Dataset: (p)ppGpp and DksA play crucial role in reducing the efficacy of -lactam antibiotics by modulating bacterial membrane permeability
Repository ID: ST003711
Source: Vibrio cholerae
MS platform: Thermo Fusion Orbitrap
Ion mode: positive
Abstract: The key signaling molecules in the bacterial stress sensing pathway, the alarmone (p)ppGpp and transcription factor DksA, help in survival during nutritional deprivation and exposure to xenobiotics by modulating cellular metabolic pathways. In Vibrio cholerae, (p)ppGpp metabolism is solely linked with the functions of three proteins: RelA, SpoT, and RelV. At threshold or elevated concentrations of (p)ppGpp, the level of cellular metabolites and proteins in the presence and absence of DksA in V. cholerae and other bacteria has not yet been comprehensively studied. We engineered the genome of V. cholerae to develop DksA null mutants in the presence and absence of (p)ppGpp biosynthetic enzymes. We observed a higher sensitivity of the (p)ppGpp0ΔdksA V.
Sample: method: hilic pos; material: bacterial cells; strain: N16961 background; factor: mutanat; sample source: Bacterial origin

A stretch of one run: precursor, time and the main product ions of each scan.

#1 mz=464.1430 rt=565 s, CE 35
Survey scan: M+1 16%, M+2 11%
   mass/charge      Intensity
       73.0472             45
       75.0840             10
       91.0578             52
       91.8622              9
      124.0049              9
      149.0452             21
      158.9882             10
      167.0557             13
      225.0442             11
      335.4005             10
      343.0169             12
      359.0280             15
      360.0306             15
      361.0271            100
      387.3509              9
      388.2240             10
      397.0159             10
      406.8604              9
      431.0878             76
      443.9168              9
      447.1211             16

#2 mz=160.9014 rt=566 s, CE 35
   mass/charge      Intensity
       86.1202             47
       89.0086             47
      142.0953             52
      160.9018            100

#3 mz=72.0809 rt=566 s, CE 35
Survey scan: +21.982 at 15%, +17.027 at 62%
   mass/charge      Intensity
       62.5486              7
       64.1037              6
       68.6015              7
       70.3707              8
       72.0812            100

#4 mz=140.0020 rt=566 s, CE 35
   mass/charge      Intensity
       56.2861             56
       58.5184             49
       62.7379             49
       69.0338            100
       74.7251             48
       98.5167             54
      122.7761             62

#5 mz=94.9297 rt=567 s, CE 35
   mass/charge      Intensity
       56.9331             90
       60.0108             86
       82.0474            100

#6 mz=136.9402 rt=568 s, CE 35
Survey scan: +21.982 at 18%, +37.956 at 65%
   mass/charge      Intensity
       51.0761             39
       62.9041             47
       74.0427             40
       81.0702            100

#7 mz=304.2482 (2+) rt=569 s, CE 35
   mass/charge      Intensity
       69.0703             65
       76.2682              8
       77.3145              8
      107.5594              9
      108.8738              9
      111.1173            100
      112.8959             28
      114.8938             13
      119.5267              9
      149.9777             12
      149.9922             11
      173.5464             20
      181.0195             10
      184.8127              9
      199.1699             19
      502.9812             11
      574.5893             13

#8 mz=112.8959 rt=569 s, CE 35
   mass/charge      Intensity
       59.9777             64
       70.0654             83
       75.0583             60
      112.8961            100

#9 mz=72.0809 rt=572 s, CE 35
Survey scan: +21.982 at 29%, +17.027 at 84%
   mass/charge      Intensity
       57.4362              6
       72.0812            100

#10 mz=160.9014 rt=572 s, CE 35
   mass/charge      Intensity
       74.8755             39
      101.9590             33
      104.1099             40
      128.0556             33
      160.9020            100

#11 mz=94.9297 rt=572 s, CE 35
   mass/charge      Intensity
       54.2052            100
       64.6827             99
       64.6926             94
       76.9975             93
       90.3630             90

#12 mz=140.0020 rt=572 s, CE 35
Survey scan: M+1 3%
   mass/charge      Intensity
       54.9353             37
       68.0265             40
       69.0338            100
       89.8593             37
      107.0870             45

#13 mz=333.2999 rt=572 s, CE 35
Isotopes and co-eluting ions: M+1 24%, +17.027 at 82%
   mass/charge      Intensity
      158.1462             85
      163.9694             76
      176.8753            100
      185.8391             78

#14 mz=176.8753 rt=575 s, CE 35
   mass/charge      Intensity
       64.0594             13
       97.9804             15
      118.1204             14
      138.9552             12
      176.8760            100

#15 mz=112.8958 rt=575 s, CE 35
   mass/charge      Intensity
       65.9284             59
       84.6211             62
      112.8961            100

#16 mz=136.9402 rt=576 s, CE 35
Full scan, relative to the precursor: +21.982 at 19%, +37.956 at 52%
   mass/charge      Intensity
       52.9212             52
       81.0702            100
      100.0159             55
      124.0711             48

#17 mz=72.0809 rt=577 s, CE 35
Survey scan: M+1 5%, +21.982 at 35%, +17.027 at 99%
   mass/charge      Intensity
       62.2535              9
       72.0812            100

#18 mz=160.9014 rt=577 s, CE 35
   mass/charge      Intensity
       57.0423             32
       60.0487             31
      100.9034             38
      153.8340             34
      160.9020            100

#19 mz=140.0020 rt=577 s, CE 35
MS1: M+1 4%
   mass/charge      Intensity
       51.8933             52
       69.0338            100
       78.5269             58
       97.8111             42
       98.7856             49
      119.5038             53
      121.2943             51

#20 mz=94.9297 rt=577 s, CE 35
   mass/charge      Intensity
       50.3935             74
       61.2009             75
       64.1985             74
       65.1591             86
       67.5089             73
       75.9087            100

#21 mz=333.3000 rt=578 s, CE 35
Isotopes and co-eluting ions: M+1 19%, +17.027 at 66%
   mass/charge      Intensity
       55.0440             56
      149.9839             92
      149.9912             94
      149.9983            100
      150.0128             89
      157.1744             55
      169.9805             58

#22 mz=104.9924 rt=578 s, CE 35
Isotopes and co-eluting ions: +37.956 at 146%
   mass/charge      Intensity
       50.5477             89
       58.1009             99
       62.5991            100
       79.9724             89
       86.4036             97

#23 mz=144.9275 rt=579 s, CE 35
   mass/charge      Intensity
       67.2065            100
      124.8968             87

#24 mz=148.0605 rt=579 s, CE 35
   mass/charge      Intensity
       59.7318             87
       64.5629             72
       65.3666             75
       66.5168             92
       77.6376             83
       78.8151             71
       79.4783             78
       84.0448             93
       84.0608             86
       98.4506             92
      117.8305             84
      133.4943            100

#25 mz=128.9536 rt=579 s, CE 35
   mass/charge      Intensity
       53.4015             81
       59.1580             87
       92.7620            100
      104.2738             77
      115.9635             88

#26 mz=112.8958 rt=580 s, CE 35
   mass/charge      Intensity
       59.9866             84
       61.0914             96
      101.9144             82
      104.0427             83
      108.0236             90
      112.8962            100

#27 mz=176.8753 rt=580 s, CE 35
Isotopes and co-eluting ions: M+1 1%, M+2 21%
   mass/charge      Intensity
       52.9693             20
      111.0792             22
      117.0395             18
      176.8758            100

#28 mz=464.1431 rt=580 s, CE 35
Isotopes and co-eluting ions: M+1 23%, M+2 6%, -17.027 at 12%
   mass/charge      Intensity
       52.9389             11
       58.0523             11
       73.0472             90
       79.9083             10
       91.0578             56
      106.1421             11
      134.9367             14
      149.0452             26
      157.8282             13
      167.0558             25
      186.9000             11
      246.0888             13
      250.8530             13
      296.8082             11
      343.0177             29
      359.0297             30
      360.0302             31
      361.0272            100
      421.2975             13
      430.0923             13
      431.0880             89
      447.1207             24

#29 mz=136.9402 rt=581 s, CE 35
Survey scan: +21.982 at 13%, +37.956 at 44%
   mass/charge      Intensity
       50.7295             52
       55.0954             70
       74.7456             55
       78.5209             56
       81.0702            100
      121.4095             60
      131.7700             63
      134.3314             68

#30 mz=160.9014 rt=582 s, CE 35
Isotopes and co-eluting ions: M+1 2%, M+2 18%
   mass/charge      Intensity
       53.0029             50
       65.0211             53
       85.0751             49
      148.0078             49
      148.8262             53
      151.0640             50
      160.9025            100

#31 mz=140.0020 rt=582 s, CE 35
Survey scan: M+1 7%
   mass/charge      Intensity
       60.4231             41
       62.3963             41
       66.3015             43
       69.0338            100
       76.5201             45
       80.0465             40
       80.8421             44
       95.8053             42
      100.8477             45
      111.4246             42
      112.7225             44

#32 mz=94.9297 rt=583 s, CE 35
   mass/charge      Intensity
       53.3503             88
       61.6908            100
       70.7870             68
       74.7653             77
       79.4168             78
       94.9300             90

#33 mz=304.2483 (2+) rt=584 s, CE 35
   mass/charge      Intensity
       69.0703             70
       73.0891              8
       73.6411              8
       86.5625              8
       92.2831              8
      111.1174            100
      112.8960             35
      114.8935              9
      145.4148              8
      155.6247              9
      168.3563             10
      183.4845              8
      199.1696             27
      219.8553              8
      256.8142              8
      262.0308              8
      280.6341              8
      359.1649              8
      364.2795              8
      441.6407              8
      503.4996              9
      551.4149              9

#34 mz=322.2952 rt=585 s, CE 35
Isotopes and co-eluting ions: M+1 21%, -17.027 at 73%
   mass/charge      Intensity
       89.0599            100
       95.0698             31
      112.8961             72
      114.8934             72
      116.8909             31
      145.0240             25
      147.8327             27
      149.9695             25
      149.9767             37
      149.9836             35
      149.9976             34
      150.0047             39
      150.0114             38
      160.9019             52
      165.1128             47
      176.8763             58
      190.0990             22
      277.8786             23

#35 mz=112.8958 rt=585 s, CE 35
   mass/charge      Intensity
       52.5357             73
       59.2560             71
       64.7845             67
       76.2895             72
       95.3210             70
       95.4725             71
       97.0002             75
       99.3083             67
      100.4868             66
      112.8963            100

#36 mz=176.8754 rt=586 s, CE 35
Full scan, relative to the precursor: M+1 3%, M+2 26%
   mass/charge      Intensity
       54.3561             15
       66.1153             14
       66.6830             15
       94.3709             16
       96.4154             17
      113.6511             14
      117.3040             19
      132.1602             15
      138.0105             17
      138.2204             17
      176.8762            100

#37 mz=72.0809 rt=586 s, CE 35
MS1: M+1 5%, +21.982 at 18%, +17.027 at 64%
   mass/charge      Intensity
       50.7526              8
       57.2917              8
       66.6640              8
       70.1416              9
       72.0812            100

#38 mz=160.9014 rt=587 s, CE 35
   mass/charge      Intensity
       54.0819             29
       54.2805             29
       55.2030             25
       57.1513             28
       64.3189             31
       75.3918             29
       82.9193             27
       99.6287             29
      113.6694             31
      119.4590             27
      124.8089             30
      138.5171             31
      160.9018            100

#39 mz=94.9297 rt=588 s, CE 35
   mass/charge      Intensity
       53.6461             92
       59.7355             87
       59.8176            100
       71.3029             93
       77.9364             89
       81.4595             97

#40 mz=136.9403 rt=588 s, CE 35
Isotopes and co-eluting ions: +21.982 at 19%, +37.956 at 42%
   mass/charge      Intensity
       58.0138             35
       81.0701            100
       86.9416             36
      119.0360             39

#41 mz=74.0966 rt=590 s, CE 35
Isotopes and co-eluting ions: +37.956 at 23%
   mass/charge      Intensity
       65.2094             21
       74.0967            100

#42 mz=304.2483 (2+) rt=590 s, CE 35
   mass/charge      Intensity
       64.1405              7
       69.0702             53
       77.1079              7
      108.5186              7
      111.1174            100
      112.8961             20
      114.8935             14
      122.7867              7
      135.3751             10
      143.2832              7
      149.9817              9
      149.9956             10
      150.0028              8
      160.9014              8
      173.5466             17
      174.9116              8
      199.1697             20
      268.2983              7
      276.8798              7
      321.1346              8
      463.8006              7
      565.8799              8

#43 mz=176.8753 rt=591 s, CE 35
   mass/charge      Intensity
       51.3234             15
       71.5755             16
       83.7654             14
       83.9725             13
       87.1935             13
      116.9164             15
      136.6224             21
      160.5453             14
      165.4100             14
      173.5354             24
      176.8759            100

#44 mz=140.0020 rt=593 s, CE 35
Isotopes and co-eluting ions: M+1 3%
   mass/charge      Intensity
       52.4558             46
       69.0337            100
       75.3517             43
       75.5030             51
       79.6288             51
       80.6954             40
       95.2560             49
      114.3999             45

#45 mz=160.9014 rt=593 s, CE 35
   mass/charge      Intensity
       55.0209             52
       56.9357             60
       64.0326             49
       68.0479             50
      146.0302             52
      160.9019            100

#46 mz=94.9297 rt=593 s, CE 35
   mass/charge      Intensity
       58.1560             92
       63.7263             72
       79.2293             83
       94.9299            100

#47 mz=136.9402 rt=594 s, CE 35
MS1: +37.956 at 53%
   mass/charge      Intensity
       62.8961             44
       81.0702            100
       95.0860             47
      119.0355             52

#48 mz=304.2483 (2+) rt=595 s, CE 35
   mass/charge      Intensity
       51.7703              7
       52.8141              7
       53.7172              7
       59.7100              7
       62.4074              7
       65.5126              7
       65.7098              7
       67.5371              6
       69.0702             71
      105.8399              7
      111.1174            100
      112.8960             23
      114.8930             20
      122.6690              8
      134.3102              7
      149.9959              9
      150.5780              8
      157.6792              7
      199.1698             21
      199.3637              7
      362.2501              7
      541.2552              7

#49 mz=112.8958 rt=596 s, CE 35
   mass/charge      Intensity
       52.4951             57
       52.5870             62
       62.5128             67
       63.1580             70
       64.1481             69
       64.7918             58
       72.4186             70
       79.3841             62
       80.5729             64
       89.8309             62
      106.8191             61
      112.8962            100

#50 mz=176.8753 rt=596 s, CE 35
   mass/charge      Intensity
       82.0929             18
       85.0961             16
      133.0719             21
      176.8759            100

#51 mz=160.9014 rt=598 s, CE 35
   mass/charge      Intensity
      103.0194             45
      111.8717             56
      122.1204             43
      160.9019            100

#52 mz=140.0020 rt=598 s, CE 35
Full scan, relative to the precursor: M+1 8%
   mass/charge      Intensity
       64.0789             87
       81.0706             93
       89.0843             93
      112.0236            100

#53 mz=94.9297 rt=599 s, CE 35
   mass/charge      Intensity
       54.9139            100
       58.9394             91
       74.9280             76

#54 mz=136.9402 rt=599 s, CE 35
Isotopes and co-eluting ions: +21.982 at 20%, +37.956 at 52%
   mass/charge      Intensity
       62.9427             68
       81.0702            100
       95.0860             82
      119.1610             83
      120.9156             57

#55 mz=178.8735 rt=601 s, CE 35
   mass/charge      Intensity
       69.0669             45
       88.0219             47
       89.0343             40
      163.1195             51
      178.8736            100

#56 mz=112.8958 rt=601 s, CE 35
   mass/charge      Intensity
       64.8857             79
       77.9871             92
       85.9644             91
      112.8961            100

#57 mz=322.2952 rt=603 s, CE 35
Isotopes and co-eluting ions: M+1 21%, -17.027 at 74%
   mass/charge      Intensity
       89.0601            100
       96.9283             24
      112.8962             71
      114.8933             61
      142.9168             26
      149.9935             29
      150.0005             33
      160.9016             47
      212.8527             45

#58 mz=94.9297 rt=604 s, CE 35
   mass/charge      Intensity
       60.9869             92
       64.9980            100

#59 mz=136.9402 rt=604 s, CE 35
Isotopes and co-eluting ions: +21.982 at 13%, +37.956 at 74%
   mass/charge      Intensity
       81.0703            100

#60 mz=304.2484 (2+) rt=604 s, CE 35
   mass/charge      Intensity
       51.6628              6
       53.8287              6
       55.9540              7
       69.0703             47
       71.9877              6
       73.5430              6
       91.9840              7
      111.1174            100
      112.8961             19
      113.0601              7
      114.8933             18
      168.5332              7
      173.5474             26
      199.1699             17
      269.1280              6
      285.3600              7
      305.7488              7
      402.0742              8
      449.0459              7
      454.5982              7
      529.4933              7
      575.6948              7
